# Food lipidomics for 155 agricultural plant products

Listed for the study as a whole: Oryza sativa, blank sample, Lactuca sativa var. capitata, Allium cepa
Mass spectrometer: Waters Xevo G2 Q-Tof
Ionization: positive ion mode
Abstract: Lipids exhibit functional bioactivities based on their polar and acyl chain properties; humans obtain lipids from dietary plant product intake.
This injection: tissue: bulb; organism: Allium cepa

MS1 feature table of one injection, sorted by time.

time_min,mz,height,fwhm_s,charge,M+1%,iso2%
0.05,215.031,2.8e2,2,-,-,-
0.06,155.975,3.5e2,4,-,-,-
0.07,149.024,7.8e2,1,-,-,-
0.07,149.924,4.5e2,2,-,-,-
0.09,182.982,6.3e2,2,-,-,-
0.10,118.083,2.8e2,3,-,-,-
0.11,391.281,2.9e2,2,-,-,-
0.12,170.124,4.9e2,1,-,-,-
0.12,190.956,6.2e2,3,-,-,-
0.13,241.195,4.3e2,4,-,-,-
0.14,155.972,3.6e2,4,-,-,-
0.14,146.982,6.6e2,7,-,-,-
0.15,141.959,3.2e2,2,-,-,-
0.15,182.986,4.7e2,4,-,-,-
0.16,188.959,7.0e2,6,-,-,-
0.18,155.976,3.5e2,2,-,-,-
0.19,171.153,3.1e2,2,-,-,-
0.19,182.989,3.7e2,3,-,-,-
0.20,190.958,7.4e2,7,-,-,-
0.21,170.134,4.0e2,2,-,-,-
0.22,155.974,2.9e2,2,-,-,-
0.22,792.557,2.8e2,2,-,-,-
0.27,383.077,7.4e2,6,-,-,-
0.27,360.029,5.5e2,7,-,-,-
0.27,151.097,3.1e2,5,-,-,-
0.30,133.048,9.1e2,9,-,-,-
0.34,127.022,9.0e2,11,-,-,-
0.34,221.068,8.3e2,6,-,-,-
0.34,155.108,3.5e2,9,-,-,-
0.34,137.010,2.9e2,9,-,-,-
0.37,142.999,8.5e2,9,-,-,-
0.37,131.032,6.1e2,12,-,-,-
0.37,217.018,6.0e2,8,-,-,-
0.37,207.070,4.7e2,12,-,-,-
0.37,169.069,4.4e2,13,-,-,-
0.37,535.008,4.2e2,10,-,-,-
0.37,437.040,3.9e2,7,-,-,-
0.37,135.948,3.2e2,7,-,-,-
0.40,111.026,9.4e2,8,-,-,-
0.40,201.038,7.0e2,10,-,-,-
0.40,210.971,6.4e2,11,-,-,-
0.40,277.020,6.3e2,11,-,-,-
0.40,144.975,5.5e2,11,-,-,-
0.40,471.095,4.7e2,10,-,-,-
0.40,162.040,4.3e2,7,-,-,-
0.40,158.992,3.8e2,7,-,-,-
0.40,185.041,3.2e2,11,-,-,-
0.42,413.030,8.1e2,5,-,-,-
0.42,429.023,6.4e2,5,1,36,-
0.42,138.952,5.3e2,7,-,-,-
0.42,139.053,5.1e2,12,-,-,-
0.42,124.989,4.9e2,7,-,-,-
0.42,181.002,4.3e2,4,-,-,-
0.42,226.183,3.6e2,4,-,-,-
0.44,314.961,9.7e2,8,-,-,-
0.44,165.043,5.9e2,3,-,-,-
0.44,182.988,4.9e2,6,-,-,-
0.44,144.007,3.4e2,7,-,-,-
0.45,326.042,8.9e2,13,-,-,-
0.45,398.046,8.7e2,2,-,-,-
0.45,383.100,5.9e2,14,-,-,-
0.45,147.042,3.4e2,9,-,-,-
0.45,234.016,3.2e2,7,-,-,-
0.45,197.008,6.4e2,5,-,-,-
0.45,308.034,5.2e2,5,-,-,-
0.45,168.927,4.5e2,10,-,-,-
0.45,318.991,3.7e2,2,-,-,-
0.45,171.089,3.5e2,7,-,-,-
0.45,144.990,3.1e2,3,-,-,-
0.46,327.036,8.5e2,3,-,-,-
0.46,390.910,7.2e2,3,-,-,-
0.46,116.982,7.1e2,8,-,-,-
0.46,149.931,4.2e2,11,-,-,-
0.46,269.023,3.6e2,4,-,-,-
0.46,236.036,6.8e2,2,-,-,-
0.46,346.931,5.2e2,1,-,-,-
0.46,305.018,5.0e2,2,-,-,-
0.46,286.017,4.6e2,2,-,-,-
0.46,415.036,4.3e2,4,-,-,-
0.46,381.058,4.0e2,8,-,-,-
0.47,155.974,6.4e2,5,-,-,-
0.47,290.999,5.4e2,2,-,-,-
0.47,228.192,4.6e2,4,-,-,-
0.47,210.983,4.6e2,1,-,-,-
0.47,127.115,3.3e2,2,-,-,-
0.47,174.973,8.9e2,3,-,-,-
0.47,264.984,4.6e2,2,-,-,-
0.47,445.014,4.1e2,3,-,-,-
0.47,251.027,3.9e2,2,-,-,-
0.47,129.103,3.0e2,12,-,-,-
0.47,270.924,7.5e2,4,-,-,-
0.47,503.053,5.2e2,2,-,-,-
0.47,137.099,4.2e2,2,-,-,-
0.47,190.958,4.1e2,3,-,-,-
0.47,144.008,3.4e2,3,-,-,-
0.48,177.993,6.9e2,2,-,-,-
0.48,434.940,6.9e2,3,-,-,-
0.48,219.011,6.7e2,1,-,-,-
0.48,388.986,6.7e2,5,-,-,-
0.48,390.995,6.3e2,4,-,-,-
0.48,197.995,3.9e2,2,-,-,-
0.48,153.072,3.4e2,4,-,-,-
0.48,347.030,3.1e2,6,-,-,-
0.48,268.007,3.0e2,2,-,-,-
0.48,217.988,8.9e2,1,-,-,-
0.48,275.021,8.7e2,2,-,-,-
0.48,478.997,7.5e2,9,-,-,-
0.48,385.113,3.9e2,1,-,-,-
0.48,268.004,3.4e2,3,-,-,-
0.48,217.013,3.2e2,3,-,-,-
0.49,505.083,3.7e2,1,-,-,-
0.49,180.996,3.4e2,1,-,-,-
0.49,139.114,3.4e2,2,-,-,-
0.49,111.024,2.8e2,3,-,-,-
0.49,219.035,9.5e2,3,-,-,-
0.49,309.030,7.5e2,2,-,-,-
0.50,413.040,7.2e2,3,-,-,-
0.50,210.975,7.0e2,3,-,-,-
0.50,156.961,6.5e2,4,-,-,-
0.50,169.068,4.1e2,2,-,-,-
0.50,431.011,3.4e2,2,-,-,-
0.50,115.074,3.1e2,2,-,-,-
0.50,178.980,9.7e2,6,-,-,-
0.50,179.005,7.6e2,5,-,-,-
0.50,391.002,5.9e2,5,-,-,-
0.50,268.993,5.1e2,2,-,-,-
0.50,444.998,3.6e2,2,-,-,-
0.50,155.978,3.1e2,2,-,-,-
0.50,381.068,3.0e2,3,-,-,-
0.51,197.012,7.4e2,3,-,-,-
0.51,388.974,6.6e2,3,-,-,-
0.51,217.985,6.0e2,2,-,-,-
0.51,149.025,5.3e2,4,-,-,-
0.51,308.040,4.6e2,2,-,-,-
0.51,127.112,3.8e2,5,-,-,-
0.51,342.924,3.1e2,2,-,-,-
0.51,318.976,8.9e2,3,-,-,-
0.51,429.016,7.4e2,3,-,-,-
0.51,146.016,3.8e2,2,-,-,-
0.51,171.154,3.3e2,3,-,-,-
0.51,465.117,3.2e2,3,-,-,-
0.51,114.050,3.0e2,4,-,-,-
0.52,115.077,5.5e2,2,-,-,-
0.52,156.984,3.7e2,3,-,-,-
0.52,447.019,3.4e2,2,-,-,-
0.52,219.032,8.8e2,6,-,-,-
0.52,346.928,8.2e2,3,-,-,-
0.52,118.089,3.8e2,2,-,-,-
0.52,327.035,3.7e2,2,-,-,-
0.53,413.028,5.7e2,3,-,-,-
0.53,237.022,4.4e2,2,-,-,-
0.53,264.986,3.8e2,3,-,-,-
0.53,115.041,3.6e2,5,-,-,-
0.53,427.005,3.1e2,3,-,-,-
0.53,157.126,3.1e2,2,-,-,-
0.54,149.936,7.6e2,2,-,-,-
0.54,269.000,4.6e2,2,-,-,-
0.54,385.105,3.6e2,3,-,-,-
0.54,383.952,3.5e2,1,-,-,-
0.54,464.046,3.2e2,3,-,-,-
0.54,282.996,9.8e2,6,-,-,-
0.54,155.970,5.0e2,3,-,-,-
0.54,250.999,4.1e2,3,-,-,-
0.55,282.992,8.8e2,3,-,-,-
0.55,354.996,4.2e2,3,-,-,-
0.55,300.992,3.5e2,5,-,-,-
0.55,210.980,3.2e2,3,-,-,-
0.55,350.954,3.0e2,3,-,-,-
0.55,250.215,2.9e2,5,-,-,-
0.55,173.152,7.6e2,2,-,-,-
0.55,210.974,7.3e2,3,-,-,-
0.55,201.038,4.2e2,3,-,-,-
0.55,115.037,3.5e2,3,-,-,-
0.55,142.999,3.2e2,3,-,-,-
0.55,147.930,7.7e2,4,-,-,-
0.55,208.959,5.7e2,2,-,-,-
0.55,228.987,4.2e2,1,-,-,-
0.55,132.062,4.2e2,2,-,-,-
0.55,268.004,2.9e2,2,-,-,-
0.56,465.103,3.6e2,3,-,-,-
0.56,164.031,3.3e2,3,-,-,-
0.56,170.130,7.4e2,2,-,-,-
0.56,574.948,3.9e2,2,-,-,-
0.56,217.019,3.6e2,2,-,-,-
0.56,358.026,2.8e2,2,-,-,-
0.57,118.084,6.2e2,1,-,-,-
0.57,190.957,4.7e2,2,-,-,-
0.57,161.013,4.0e2,4,-,-,-
0.57,349.043,3.7e2,3,-,-,-
0.57,237.042,8.5e2,5,-,-,-
0.57,381.947,7.2e2,4,-,-,-
0.57,101.042,6.7e2,1,-,-,-
0.57,149.931,6.5e2,3,-,-,-
0.57,171.084,6.5e2,2,-,-,-
0.57,485.041,6.2e2,4,1,36,-
0.57,182.987,5.2e2,3,-,-,-
0.57,323.032,4.9e2,2,-,-,-
0.57,431.950,4.3e2,1,-,-,-
0.57,460.986,3.1e2,2,-,-,-
0.58,269.200,5.8e2,2,-,-,-
0.58,188.956,4.2e2,2,-,-,-
0.58,156.980,3.4e2,3,-,-,-
0.58,415.067,3.1e2,2,-,-,-
0.58,146.981,3.6e2,5,-,-,-
0.58,115.041,3.1e2,2,-,-,-
0.58,381.961,2.8e2,3,-,-,-
0.58,388.978,7.4e2,4,-,-,-
0.58,309.050,5.7e2,3,-,-,-
0.58,381.063,4.5e2,3,-,-,-
0.58,210.970,2.9e2,2,-,-,-
0.59,178.977,5.5e2,2,-,-,-
0.59,466.928,4.8e2,6,-,-,-
0.59,145.068,3.7e2,2,-,-,-
0.59,576.962,3.7e2,1,-,-,-
0.59,298.969,3.5e2,2,-,-,-
0.59,383.950,9.7e2,3,-,-,-
0.59,188.961,8.4e2,3,-,-,-
0.59,464.918,4.4e2,3,-,-,-
0.59,228.967,3.9e2,3,-,-,-
0.60,485.050,5.9e2,4,-,-,-
0.60,205.068,5.4e2,2,-,-,-
0.60,190.961,4.8e2,5,-,-,-
0.60,161.010,4.4e2,3,-,-,-
0.60,219.038,4.3e2,2,-,-,-
0.60,342.917,3.5e2,2,-,-,-
0.60,415.058,3.0e2,3,-,-,-
0.60,251.007,9.5e2,7,-,-,-
0.60,203.059,5.8e2,5,-,-,-
0.60,115.074,4.2e2,1,-,-,-
0.60,427.004,3.5e2,2,-,-,-
0.60,323.024,3.4e2,3,-,-,-
0.60,192.983,3.1e2,5,-,-,-
0.61,386.966,6.9e2,3,-,-,-
0.61,282.992,6.0e2,3,-,-,-
0.61,182.985,4.9e2,2,-,-,-
0.61,197.013,2.9e2,3,-,-,-
0.62,178.999,5.8e2,1,-,-,-
0.62,576.943,4.7e2,2,-,-,-
0.62,348.953,9.3e2,8,-,-,-
0.62,519.021,6.5e2,2,-,-,-
0.62,225.193,5.4e2,2,-,-,-
0.62,358.012,2.9e2,3,-,-,-
0.62,429.005,2.8e2,2,-,-,-
0.63,574.940,5.4e2,3,-,-,-
0.63,323.019,4.6e2,2,-,-,-
0.63,485.033,4.4e2,2,-,-,-
0.63,149.928,4.2e2,3,-,-,-
0.63,487.033,3.2e2,1,-,-,-
0.63,447.003,2.9e2,2,-,-,-
0.63,171.088,4.8e2,2,-,-,-
0.63,422.977,4.4e2,1,-,-,-
0.63,269.186,3.4e2,2,-,-,-
0.63,205.066,3.4e2,2,-,-,-
0.63,130.041,5.7e2,2,-,-,-
0.63,115.077,3.6e2,6,-,-,-
0.64,155.975,5.6e2,4,-,-,-
0.64,188.957,4.9e2,2,-,-,-
0.64,171.154,4.0e2,2,-,-,-
0.64,346.936,3.2e2,2,-,-,-
0.64,190.958,5.6e2,3,-,-,-
0.64,210.975,5.4e2,3,-,-,-
0.64,487.042,3.6e2,2,-,-,-
0.65,182.987,8.1e2,1,-,-,-
0.65,168.926,5.4e2,3,-,-,-
0.65,163.027,7.2e2,5,-,-,-
0.65,179.003,5.5e2,2,-,-,-
0.65,201.038,5.2e2,2,-,-,-
0.65,485.050,4.9e2,3,-,-,-
0.65,517.014,4.9e2,2,-,-,-
0.65,397.041,2.9e2,4,-,-,-
0.66,430.944,8.6e2,7,-,-,-
0.66,196.994,6.2e2,3,-,-,-
0.66,325.041,3.8e2,2,-,-,-
0.66,323.027,3.1e2,4,-,-,-
0.66,118.088,4.1e2,6,-,-,-
0.66,350.950,3.2e2,3,-,-,-
0.66,144.983,8.8e2,6,-,-,-
0.66,225.195,4.0e2,3,-,-,-
0.66,237.027,3.4e2,1,-,-,-
0.66,373.002,3.4e2,3,-,-,-
0.67,464.919,6.3e2,3,-,-,-
0.67,434.959,3.6e2,2,-,-,-
0.67,325.033,7.5e2,2,-,-,-
0.67,146.977,5.3e2,2,-,-,-
0.67,154.961,4.8e2,2,-,-,-
0.68,228.969,4.2e2,5,-,-,-
0.68,170.133,3.7e2,3,-,-,-
0.68,201.044,3.0e2,2,-,-,-
0.68,422.966,2.8e2,3,-,-,-
0.68,188.958,6.1e2,3,-,-,-
0.68,171.149,4.9e2,2,-,-,-
0.68,217.021,4.5e2,1,-,-,-
0.68,161.012,4.1e2,3,-,-,-
0.68,358.998,3.5e2,2,-,-,-
0.69,430.936,4.7e2,2,-,-,-
0.69,235.021,3.6e2,1,-,-,-
0.69,429.015,3.4e2,2,-,-,-
0.69,420.959,3.2e2,3,-,-,-
0.69,146.981,5.5e2,1,-,-,-
0.70,388.981,7.5e2,2,1,31,-
0.70,237.045,4.9e2,5,-,-,-
0.70,155.974,4.2e2,4,-,-,-
0.70,485.037,4.1e2,2,-,-,-
0.71,194.997,5.8e2,1,-,-,-
0.71,204.107,2.9e2,2,-,-,-
0.71,144.988,4.9e2,1,-,-,-
0.71,175.077,3.8e2,2,-,-,-
0.71,464.931,3.0e2,3,-,-,-
0.72,520.030,3.6e2,2,-,-,-
0.73,268.993,4.6e2,3,-,-,-
0.73,171.150,4.4e2,2,-,-,-
0.73,195.003,4.7e2,2,-,-,-
0.73,316.986,4.0e2,3,-,-,-
0.73,240.226,4.2e2,2,-,-,-
0.74,188.958,7.0e2,3,-,-,-
0.75,144.982,8.6e2,9,-,-,-
0.75,147.030,8.2e2,3,-,-,-
0.75,146.982,5.4e2,2,-,-,-
0.75,118.089,4.0e2,3,-,-,-
0.75,268.007,3.7e2,2,-,-,-
0.75,219.031,2.9e2,2,-,-,-
0.75,354.990,2.9e2,2,-,-,-
0.75,422.955,2.7e2,1,-,-,-
0.75,170.137,4.0e2,2,-,-,-
0.76,519.023,8.1e2,2,-,-,-
0.76,269.006,6.4e2,2,-,-,-
0.76,397.045,4.9e2,3,-,-,-
0.76,171.154,4.1e2,2,-,-,-
0.76,422.945,3.9e2,2,-,-,-
0.76,187.134,4.6e2,4,-,-,-
0.76,208.960,2.9e2,4,-,-,-
0.76,115.056,2.9e2,2,-,-,-
0.76,200.234,2.8e2,2,-,-,-
0.77,307.038,5.1e2,2,-,-,-
0.77,226.972,5.1e2,2,-,-,-
0.77,267.187,4.8e2,1,-,-,-
0.77,155.971,4.5e2,2,-,-,-
0.77,429.022,2.8e2,4,-,-,-
0.77,179.001,9.0e2,1,-,-,-
0.78,517.020,7.1e2,4,-,-,-
0.78,390.984,5.7e2,2,-,-,-
0.78,182.985,5.2e2,9,-,-,-
0.78,357.013,3.3e2,4,-,-,-
0.78,168.933,4.1e2,2,-,-,-
0.78,171.084,2.9e2,6,-,-,-
0.79,203.056,8.0e2,3,-,-,-
0.79,175.080,5.9e2,4,-,-,-
0.79,146.025,3.8e2,2,-,-,-
0.79,420.961,3.2e2,2,-,-,-
0.79,269.014,3.1e2,3,-,-,-
0.79,466.920,8.6e2,3,-,-,-
0.79,268.998,5.4e2,2,-,-,-
0.79,519.036,4.7e2,1,-,-,-
0.79,153.075,4.5e2,3,-,-,-
0.79,161.006,4.2e2,3,-,-,-
0.80,217.017,4.7e2,4,-,-,-
0.80,355.002,3.7e2,2,-,-,-
0.81,388.984,9.5e2,4,-,-,-
0.81,226.967,4.7e2,2,-,-,-
0.81,357.021,4.5e2,2,-,-,-
0.81,289.290,4.0e2,3,-,-,-
0.81,175.076,3.7e2,2,-,-,-
0.81,468.928,3.0e2,1,-,-,-
0.81,434.959,3.0e2,3,-,-,-
0.81,300.974,2.9e2,2,-,-,-
0.81,116.984,2.9e2,4,-,-,-
0.81,576.938,6.3e2,3,-,-,-
0.81,381.067,6.3e2,6,-,-,-
0.81,115.059,4.6e2,5,-,-,-
0.82,462.910,5.7e2,2,-,-,-
0.82,267.191,3.9e2,2,-,-,-
0.82,251.010,3.1e2,3,-,-,-
0.82,138.952,2.9e2,3,-,-,-
0.82,146.020,4.4e2,4,-,-,-
0.82,217.013,4.3e2,4,-,-,-
0.82,574.947,3.4e2,2,-,-,-
0.82,194.996,7.9e2,5,-,-,-
0.82,163.027,5.5e2,4,-,-,-
0.83,298.973,6.5e2,4,-,-,-
0.83,268.005,5.3e2,3,-,-,-
0.83,115.076,3.7e2,10,-,-,-
0.83,386.961,3.4e2,2,-,-,-
0.83,119.000,4.7e2,1,-,-,-
0.83,373.002,4.3e2,3,-,-,-
0.83,391.279,3.9e2,1,-,-,-
0.83,114.049,3.7e2,2,-,-,-
0.83,267.185,3.0e2,3,-,-,-
0.84,307.032,4.4e2,4,-,-,-
0.84,180.997,4.2e2,1,-,-,-
0.84,115.055,4.2e2,1,-,-,-
0.84,532.995,2.8e2,1,-,-,-
0.84,420.950,8.3e2,8,-,-,-
0.84,144.985,6.7e2,2,-,-,-
0.84,155.976,4.4e2,5,-,-,-
0.84,418.938,3.8e2,3,-,-,-
0.85,420.943,8.3e2,1,-,-,-
0.85,175.084,3.1e2,1,-,-,-
0.85,517.014,6.6e2,2,-,-,-
0.85,168.926,4.9e2,2,-,-,-
0.85,201.044,2.7e2,3,-,-,-
